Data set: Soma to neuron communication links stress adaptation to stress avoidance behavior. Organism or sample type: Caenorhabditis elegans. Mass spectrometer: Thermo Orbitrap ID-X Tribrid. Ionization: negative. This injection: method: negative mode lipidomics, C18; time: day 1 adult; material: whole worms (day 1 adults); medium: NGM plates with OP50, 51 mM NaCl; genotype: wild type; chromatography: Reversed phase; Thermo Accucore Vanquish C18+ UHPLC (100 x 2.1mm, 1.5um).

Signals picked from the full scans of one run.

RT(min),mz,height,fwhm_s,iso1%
7.68,756.5172,1.3e5,12,49
7.68,744.4814,9.2e4,6,-
7.68,886.5015,7.8e4,9,49
7.68,658.4445,7.0e4,11,-
7.68,471.2959,6.5e4,94,-
7.68,777.4700,6.4e4,6,-
7.68,339.2537,6.4e4,323,-
7.68,420.2314,5.2e4,41,-
7.71,763.4545,2.2e5,8,39
7.71,355.2486,7.6e4,609,-
7.71,746.4750,7.0e4,8,-
7.73,764.4860,1.6e5,9,43
7.76,774.5279,3.3e5,37,45
7.76,736.4920,1.8e5,8,60
7.76,758.5333,1.5e5,9,51
7.76,349.1863,5.5e4,136,-
7.79,780.5175,2.2e5,8,52
7.79,711.4471,2.2e5,8,47
7.79,353.1601,6.4e4,134,-
7.81,790.5019,3.8e5,9,46
7.81,912.5745,1.8e5,9,57
7.81,748.5124,8.0e4,8,43
7.81,866.4946,7.5e4,8,-
7.81,443.3010,5.9e4,267,-
7.81,314.0097,5.5e4,38,-
7.81,261.1705,5.2e4,91,-
7.81,513.3063,5.1e4,27,-
7.84,793.5012,4.9e5,8,-
7.84,459.3688,1.1e5,6,-
7.84,707.4652,5.5e4,26,-
7.86,944.5613,3.0e5,18,48
7.86,377.2177,1.1e5,116,-
7.89,455.3738,1.9e5,9,30
7.89,865.5338,7.3e4,17,-
7.89,575.3071,6.7e4,178,-
7.89,804.5175,6.5e4,15,-
7.89,280.2361,6.0e4,154,-
7.91,786.5280,5.2e5,9,48
7.91,850.5594,4.2e5,9,57
7.91,733.4811,1.3e5,9,-
